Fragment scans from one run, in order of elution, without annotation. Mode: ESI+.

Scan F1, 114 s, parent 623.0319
s (above 30% of base peak) at m/z 623.031 540.003 477.985 558.014.
m (10-30%) at m/z 475.990 393.963 455.983 413.970 415.966 331.944.
w (below 10%) at m/z 541.006 351.950 457.979 289.931 353.946 373.958 287.936 333.940 311.936.

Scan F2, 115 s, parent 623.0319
s (above 30% of base peak) at m/z 623.032 540.004 477.985 558.014.
m (10-30%) at m/z 393.964 475.989 455.983 413.969 415.965.
w (below 10%) at m/z 541.007 331.944 351.952 457.977 289.930 353.945 373.958.

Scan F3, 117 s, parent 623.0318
s (above 30% of base peak) at m/z 623.032 540.004 477.985 558.015.
m (10-30%) at m/z 475.989 393.964 455.982 413.970 415.966 331.943.
w (below 10%) at m/z 351.952 541.008 289.930 457.980 373.957 333.939 353.946 125.965 395.959.

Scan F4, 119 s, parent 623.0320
s (above 30% of base peak) at m/z 623.032 540.004 477.985.
m (10-30%) at m/z 558.016 475.990 393.963 455.983 415.965 413.971 331.943.
w (below 10%) at m/z 541.007 351.952 289.929 457.977 291.927 290.913.

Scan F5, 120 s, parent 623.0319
s (above 30% of base peak) at m/z 623.032 540.004 477.985 558.015.
m (10-30%) at m/z 393.963 475.990 455.983 415.965 331.943 541.006 413.970.
w (below 10%) at m/z 351.951 289.930 457.979 353.947 333.940 395.961.

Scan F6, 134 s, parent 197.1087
s (above 30% of base peak) at m/z 154.049 197.108 124.085 70.030.
m (10-30%) at m/z 169.111 153.042 98.028 141.114 100.045 72.046.
w (below 10%) at m/z 111.997 180.080 155.054 83.982 152.082.

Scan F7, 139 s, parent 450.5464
s (above 30% of base peak) at m/z 187.008 223.032 205.020 130.975 148.988.
m (10-30%) at m/z 167.000 207.020.

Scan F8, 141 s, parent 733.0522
s (above 30% of base peak) at m/z 644.011.
m (10-30%) at m/z 622.029 377.009 645.015 130.975.
w (below 10%) at m/z 115.008 148.987.

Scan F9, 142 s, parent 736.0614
s (above 30% of base peak) at m/z 644.011 622.029 130.975.
m (10-30%) at m/z 645.016 148.987 377.008 115.009 623.032 602.025.
w (below 10%) at m/z 167.000.

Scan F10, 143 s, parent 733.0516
s (above 30% of base peak) at m/z 644.011.
m (10-30%) at m/z 622.029 377.008 645.014.
w (below 10%) at m/z 115.008 130.975 148.986.

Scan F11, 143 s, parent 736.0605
s (above 30% of base peak) at m/z 644.010 622.031.
m (10-30%) at m/z 130.975 377.007 148.988 115.008 645.017 623.031.
w (below 10%) at m/z 166.998 602.027 386.012 624.032.

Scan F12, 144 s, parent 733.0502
s (above 30% of base peak) at m/z 644.011.
m (10-30%) at m/z 622.032 377.007 645.015 148.988 130.975.
w (below 10%) at m/z 115.009 167.000 623.037.

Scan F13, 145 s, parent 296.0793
s (above 30% of base peak) at m/z 296.079 236.054.
m (10-30%) at m/z 268.047.
w (below 10%) at m/z 237.055 168.057 269.051 130.976 254.069 240.048 181.066 180.058.

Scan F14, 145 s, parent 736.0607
s (above 30% of base peak) at m/z 644.011 622.029.
m (10-30%) at m/z 130.975 148.987 377.008 115.008 645.015 623.032 602.024 167.001.

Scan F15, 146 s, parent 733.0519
s (above 30% of base peak) at m/z 644.012 622.029.
m (10-30%) at m/z 377.009 645.013 130.974 115.009.
w (below 10%) at m/z 148.989 166.999.

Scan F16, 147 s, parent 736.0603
s (above 30% of base peak) at m/z 644.010 622.029.
m (10-30%) at m/z 130.975 148.988 645.013 623.031 377.009 166.999.
w (below 10%) at m/z 115.008 602.023 386.015.

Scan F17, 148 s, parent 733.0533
s (above 30% of base peak) at m/z 644.011.
m (10-30%) at m/z 622.027 377.008 645.016.
w (below 10%) at m/z 130.974 115.007 148.987.

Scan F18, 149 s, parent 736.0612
s (above 30% of base peak) at m/z 644.010 622.028.
m (10-30%) at m/z 130.975 148.987 377.009 623.036 115.007 645.013 167.000.
w (below 10%) at m/z 602.027 646.017.

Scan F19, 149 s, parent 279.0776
s (above 30% of base peak) at m/z 124.060 108.015 204.024 155.988 186.012 92.018.
m (10-30%) at m/z 213.096 279.078 122.044.
w (below 10%) at m/z 125.063 95.028.

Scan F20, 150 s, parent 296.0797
s (above 30% of base peak) at m/z 296.079 236.055.
m (10-30%) at m/z 268.046.
w (below 10%) at m/z 168.058 268.083 237.057 148.988 269.044 279.080 167.001 204.027.

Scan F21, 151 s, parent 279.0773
s (above 30% of base peak) at m/z 124.059 108.015 204.024 155.988.
m (10-30%) at m/z 186.012 92.018 213.095 279.076.
w (below 10%) at m/z 122.043 125.063 95.029 205.027.

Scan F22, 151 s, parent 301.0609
s (above 30% of base peak) at m/z 301.061.
m (10-30%) at m/z 209.038 145.036 226.005.
w (below 10%) at m/z 207.993 204.024 124.059.

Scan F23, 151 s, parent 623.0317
s (above 30% of base peak) at m/z 623.031 540.004 477.986.
m (10-30%) at m/z 558.016 393.963 475.990 455.982 415.966 413.970 331.944.
w (below 10%) at m/z 541.006 351.950 457.978 289.931 291.926 353.948 478.986 395.959 559.017 287.933.

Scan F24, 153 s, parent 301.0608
s (above 30% of base peak) at m/z 301.061.
m (10-30%) at m/z 145.036 226.010.
w (below 10%) at m/z 146.042 155.986 280.079 124.060 279.076 209.041.

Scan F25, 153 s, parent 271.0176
s (above 30% of base peak) at m/z 108.015 155.988 92.018.
m (10-30%) at m/z 115.999.
w (below 10%) at m/z 110.031 109.019 65.003.

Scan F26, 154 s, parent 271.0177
s (above 30% of base peak) at m/z 108.015 155.988 92.018.
m (10-30%) at m/z 115.999.
w (below 10%) at m/z 110.031 109.018 65.003.

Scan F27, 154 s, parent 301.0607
s (above 30% of base peak) at m/z 301.060.
m (10-30%) at m/z 145.036 226.009.
w (below 10%) at m/z 279.077 155.988 146.043 156.989 204.026 235.962.

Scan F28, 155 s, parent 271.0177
s (above 30% of base peak) at m/z 108.015 155.988 92.018.
m (10-30%) at m/z 115.999.
w (below 10%) at m/z 110.030 109.018 65.003.

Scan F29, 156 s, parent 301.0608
s (above 30% of base peak) at m/z 301.062.
m (10-30%) at m/z 145.037 226.009.
w (below 10%) at m/z 155.987 204.021 146.042 92.017 108.019 205.021.

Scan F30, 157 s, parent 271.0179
s (above 30% of base peak) at m/z 108.015 155.988 92.018.
m (10-30%) at m/z 115.999.
w (below 10%) at m/z 110.031 109.019 65.003.

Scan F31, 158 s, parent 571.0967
s (above 30% of base peak) at m/z 301.061.
m (10-30%) at m/z 292.999 302.066.
w (below 10%) at m/z 303.052 363.004 326.974 271.018 401.016 402.018.

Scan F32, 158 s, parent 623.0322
s (above 30% of base peak) at m/z 623.032 540.004 477.985 558.014.
m (10-30%) at m/z 393.964 475.989 455.982 413.970 415.968 331.943.
w (below 10%) at m/z 541.006 351.950 289.933 457.976 291.926 287.936 395.958 333.938 373.956 559.018.

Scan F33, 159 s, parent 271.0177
s (above 30% of base peak) at m/z 108.015 155.987 92.018 130.975.
m (10-30%) at m/z 148.988 115.999 176.985 110.031.
w (below 10%) at m/z 166.999 198.074 80.015 194.998.

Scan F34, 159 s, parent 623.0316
s (above 30% of base peak) at m/z 540.004 623.032 477.985 558.015.
m (10-30%) at m/z 475.989 455.983 393.963 413.970 415.966 331.943 541.006.
w (below 10%) at m/z 351.951 457.980 289.930 353.946 290.912.

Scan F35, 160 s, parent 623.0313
s (above 30% of base peak) at m/z 623.032 540.003 477.985.
m (10-30%) at m/z 558.014 393.963 475.988 455.983 413.970 415.965.
w (below 10%) at m/z 541.006 331.943 351.950 457.979 289.931 353.946 478.982 373.957 291.927.

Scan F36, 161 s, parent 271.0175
s (above 30% of base peak) at m/z 130.975 108.015 148.988 155.987 167.000 92.018.
m (10-30%) at m/z 176.986 194.999 112.963 226.068.
w (below 10%) at m/z 98.945 100.963 110.031 109.018 150.993.

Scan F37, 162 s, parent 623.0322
s (above 30% of base peak) at m/z 623.032 540.004 477.985.
m (10-30%) at m/z 558.016 393.963 455.982 475.990 413.970 415.966 331.943.
w (below 10%) at m/z 541.006 351.951 289.931 457.979 269.923 353.947.

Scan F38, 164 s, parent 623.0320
s (above 30% of base peak) at m/z 623.032 540.003 477.985 558.014.
m (10-30%) at m/z 475.989 393.963 455.982 413.971 415.966 331.942.
w (below 10%) at m/z 541.006 351.952 457.978 289.931 290.915 353.947 291.927 269.922.

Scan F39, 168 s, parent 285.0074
s (above 30% of base peak) at m/z 108.015 155.988 92.018.
m (10-30%) at m/z 129.990.
w (below 10%) at m/z 110.031 109.018 65.003.

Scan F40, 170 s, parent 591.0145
s (above 30% of base peak) at m/z 306.991 308.988.
m (10-30%) at m/z 155.987 307.993 376.991.
w (below 10%) at m/z 285.007 358.980 325.003 378.987 287.004.

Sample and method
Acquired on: impact HD
Preparation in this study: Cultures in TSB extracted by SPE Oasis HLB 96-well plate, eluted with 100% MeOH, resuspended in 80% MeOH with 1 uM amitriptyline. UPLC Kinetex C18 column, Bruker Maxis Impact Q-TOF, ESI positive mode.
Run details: run type: pooled QC
Study: Human Skin Microbiome Isolates
